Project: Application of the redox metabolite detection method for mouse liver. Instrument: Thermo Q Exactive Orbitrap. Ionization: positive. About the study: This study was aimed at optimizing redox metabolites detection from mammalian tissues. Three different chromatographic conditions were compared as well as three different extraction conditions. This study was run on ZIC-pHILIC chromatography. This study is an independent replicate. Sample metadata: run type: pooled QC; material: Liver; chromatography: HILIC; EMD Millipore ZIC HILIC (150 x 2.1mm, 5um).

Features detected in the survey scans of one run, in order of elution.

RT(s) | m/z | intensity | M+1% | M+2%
1200 | 430.823 | 2.7e4 | - | -
1200 | 480.857 | 2.6e4 | - | -
1200 | 562.770 | 2.2e4 | - | -
1200 | 193.159 | 2.1e4 | - | -
1202 | 356.856 | 2.3e5 | - | -
1202 | 334.874 | 7.6e4 | - | -
1202 | 518.787 | 5.8e4 | - | -
1202 | 584.758 | 5.3e4 | - | -
1202 | 418.856 | 4.9e4 | - | -
1202 | 268.902 | 4.5e4 | - | -
1202 | 324.859 | 4.5e4 | - | -
1202 | 390.831 | 4.4e4 | - | -
1202 | 284.867 | 4.3e4 | - | -
1202 | 252.890 | 3.9e4 | - | -
1202 | 330.877 | 3.9e4 | - | -
1202 | 524.820 | 3.6e4 | - | -
1202 | 292.882 | 2.5e4 | - | -
1203 | 372.830 | 1.5e5 | - | -
1203 | 412.822 | 1.2e5 | - | -
1203 | 478.794 | 7.1e4 | - | -
1203 | 308.856 | 3.0e4 | - | -
1203 | 131.162 | 2.3e4 | - | -
1205 | 146.926 | 1.4e5 | - | -
1205 | 268.864 | 5.3e4 | - | -
1205 | 600.732 | 3.5e4 | - | -
1205 | 84.911 | 3.5e4 | - | -
1205 | 312.892 | 3.0e4 | - | -
1205 | 534.760 | 2.9e4 | - | -
1205 | 434.830 | 2.5e4 | - | -
1206 | 428.796 | 8.1e4 | - | -
1206 | 494.768 | 6.2e4 | - | -
1206 | 218.896 | 6.0e4 | - | -
1206 | 98.984 | 5.8e4 | - | -
1206 | 350.848 | 5.8e4 | - | -
1206 | 196.938 | 4.5e4 | - | -
1206 | 284.876 | 2.6e4 | - | -
1206 | 240.887 | 2.5e4 | - | -
1206 | 211.097 | 2.2e4 | - | -
1208 | 388.804 | 1.3e5 | - | -
1208 | 139.018 | 6.8e4 | - | -
1208 | 510.742 | 6.1e4 | - | -
1208 | 324.830 | 4.0e4 | - | -
1208 | 340.833 | 3.6e4 | - | -
1208 | 222.917 | 3.0e4 | - | -
1208 | 178.903 | 3.0e4 | - | -
1208 | 616.706 | 2.8e4 | - | -
1208 | 450.804 | 2.5e4 | - | -
1208 | 390.802 | 2.4e4 | - | -
1208 | 488.759 | 2.1e4 | - | -
1210 | 200.894 | 2.2e5 | - | -
1210 | 322.832 | 2.1e5 | - | -
1210 | 444.770 | 6.0e4 | - | -
1210 | 366.822 | 5.2e4 | - | -
1210 | 422.779 | 3.3e4 | - | -
1210 | 234.923 | 2.5e4 | - | -
1210 | 196.126 | 2.4e4 | - | -
1210 | 184.073 | 2.3e4 | - | -
1210 | 360.829 | 2.2e4 | - | -
1211 | 526.716 | 5.7e4 | - | -
1211 | 156.946 | 4.4e4 | - | -
1211 | 466.778 | 4.2e4 | - | -
1211 | 202.892 | 3.5e4 | - | -
1211 | 340.268 | 2.5e4 | - | -
1211 | 116.071 | 2.2e4 | - | -
1213 | 404.778 | 1.3e5 | - | -
1213 | 284.837 | 8.1e4 | - | -
1213 | 234.870 | 6.3e4 | - | -
1213 | 460.745 | 4.8e4 | - | -
1213 | 300.841 | 4.3e4 | - | -
1213 | 161.905 | 2.7e4 | - | -
1213 | 438.752 | 2.7e4 | - | -
1213 | 444.796 | 2.5e4 | - | -
1213 | 406.776 | 2.4e4 | - | -
1213 | 344.840 | 2.4e4 | - | -
1213 | 159.100 | 2.2e4 | - | -
1214 | 338.806 | 1.8e5 | - | -
1214 | 462.742 | 2.7e4 | - | -
1214 | 504.734 | 2.5e4 | - | -
1214 | 151.075 | 2.4e4 | - | -
1216 | 420.752 | 1.0e5 | - | -
1216 | 382.796 | 7.9e4 | - | -
1216 | 520.708 | 4.0e4 | - | -
1216 | 482.752 | 3.6e4 | - | -
1216 | 606.752 | 2.8e4 | - | -
1216 | 600.655 | 2.4e4 | - | -
1217 | 139.018 | 6.3e4 | - | -
1217 | 218.866 | 6.1e4 | - | -
1217 | 620.663 | 3.5e4 | - | -
1217 | 582.708 | 3.0e4 | - | -
1217 | 189.149 | 2.3e4 | - | -
1217 | 251.047 | 2.2e4 | - | -
1219 | 544.752 | 4.1e4 | - | -
1219 | 478.716 | 3.2e4 | - | -
1219 | 560.662 | 2.8e4 | - | -
1219 | 644.708 | 2.5e4 | - | -
1220 | 476.719 | 5.1e4 | - | -
1222 | 354.780 | 2.0e5 | - | -
1222 | 300.811 | 1.3e5 | - | -
1222 | 398.770 | 1.1e5 | - | -
1222 | 260.857 | 5.4e4 | - | -
1222 | 111.117 | 2.3e4 | - | -
1222 | 696.574 | 2.3e4 | - | -
1223 | 360.814 | 5.6e4 | - | -
1223 | 622.726 | 5.5e4 | - | -
1223 | 558.664 | 5.4e4 | - | -
1223 | 400.768 | 4.5e4 | - | -
1223 | 600.680 | 3.4e4 | - | -
1223 | 682.663 | 3.3e4 | - | -
1223 | 720.619 | 3.0e4 | - | -
1223 | 686.200 | 2.3e4 | - | -
1223 | 820.574 | 2.3e4 | - | -
1225 | 658.616 | 3.0e4 | - | -
1225 | 662.680 | 2.7e4 | - | -
1225 | 221.074 | 2.3e4 | - | -
1225 | 676.586 | 2.3e4 | - | -
1228 | 139.018 | 6.0e4 | - | -
1228 | 660.682 | 5.3e4 | - | -
1228 | 177.879 | 5.2e4 | - | -
1228 | 698.637 | 4.3e4 | - | -
1228 | 470.701 | 2.9e4 | - | -
1228 | 228.886 | 2.6e4 | - | -
1228 | 547.671 | 2.3e4 | - | -
1229 | 138.920 | 6.9e4 | - | -
1229 | 614.655 | 4.4e4 | - | -
1229 | 516.698 | 3.3e4 | 55 | -
1229 | 680.655 | 2.7e4 | - | -
1229 | 438.788 | 2.7e4 | - | -
1229 | 163.112 | 2.2e4 | - | -
1231 | 452.699 | 7.7e4 | - | -
1231 | 494.690 | 3.3e4 | - | -
1231 | 576.635 | 3.1e4 | - | -
1231 | 838.545 | 2.3e4 | - | -
1231 | 762.636 | 2.2e4 | - | -
1231 | 575.669 | 2.2e4 | - | -
1232 | 180.872 | 6.0e4 | - | -
1232 | 416.742 | 5.4e4 | - | -
1232 | 278.829 | 5.0e4 | - | -
1232 | 500.724 | 2.9e4 | - | -
1232 | 776.612 | 2.9e4 | - | -
1232 | 638.636 | 2.3e4 | - | -
1234 | 598.682 | 5.3e4 | 43 | -
1234 | 460.770 | 5.2e4 | - | -
1234 | 418.756 | 3.5e4 | - | -
1234 | 338.832 | 3.1e4 | - | -
1234 | 738.593 | 2.9e4 | - | -
1234 | 405.300 | 2.1e4 | - | -
1235 | 96.928 | 1.2e5 | - | -
1235 | 476.744 | 8.8e4 | - | -
1235 | 372.752 | 6.9e4 | - | -
1235 | 836.548 | 5.3e4 | - | -
1235 | 616.653 | 2.6e4 | - | -
1235 | 176.867 | 2.6e4 | - | -
1235 | 462.768 | 2.5e4 | - | -
1235 | 176.869 | 2.5e4 | - | -
1235 | 197.117 | 2.4e4 | - | -
1237 | 370.754 | 1.7e5 | - | -
1237 | 316.785 | 1.7e5 | - | -
1237 | 376.788 | 1.2e5 | - | -
1237 | 414.744 | 1.2e5 | - | -
1237 | 560.726 | 6.8e4 | - | -
1237 | 536.682 | 5.9e4 | - | -
1237 | 676.655 | 5.5e4 | - | -
1237 | 378.786 | 5.1e4 | - | -
1237 | 798.594 | 4.8e4 | 34 | 68
1237 | 492.692 | 4.7e4 | - | -
1237 | 336.810 | 4.1e4 | - | -
1237 | 478.742 | 3.8e4 | - | -
1237 | 454.697 | 3.7e4 | - | -
1237 | 538.681 | 3.7e4 | - | -
1237 | 678.654 | 3.2e4 | - | -
1237 | 554.653 | 3.2e4 | - | -
1237 | 674.588 | 3.0e4 | - | -
1237 | 714.612 | 2.9e4 | - | -
1237 | 545.667 | 2.3e4 | - | -
1237 | 537.679 | 2.2e4 | - | -
1237 | 374.750 | 2.2e4 | - | -
1238 | 514.700 | 7.1e4 | - | -
1238 | 498.726 | 6.9e4 | - | -
1238 | 736.594 | 4.5e4 | - | -
1238 | 552.656 | 4.4e4 | - | -
1238 | 578.698 | 4.2e4 | - | -
1238 | 636.637 | 3.5e4 | - | -
1238 | 640.698 | 3.4e4 | - | -
1238 | 590.611 | 3.3e4 | - | -
1238 | 562.724 | 3.2e4 | - | -
1238 | 752.568 | 3.2e4 | - | -
1238 | 318.783 | 2.9e4 | - | -
1238 | 652.611 | 2.5e4 | - | -
1238 | 607.667 | 2.5e4 | - | -
1240 | 436.725 | 1.2e5 | - | -
1240 | 234.840 | 7.2e4 | - | -
1240 | 574.638 | 5.7e4 | - | -
1240 | 638.700 | 5.6e4 | - | -
1240 | 178.880 | 2.9e4 | - | -
1240 | 774.547 | 2.5e4 | - | -
1240 | 173.058 | 2.2e4 | - | -
1241 | 276.831 | 1.6e5 | - | -
1241 | 576.700 | 7.4e4 | - | -
1241 | 356.778 | 7.0e4 | - | -
1241 | 438.724 | 5.4e4 | - | -
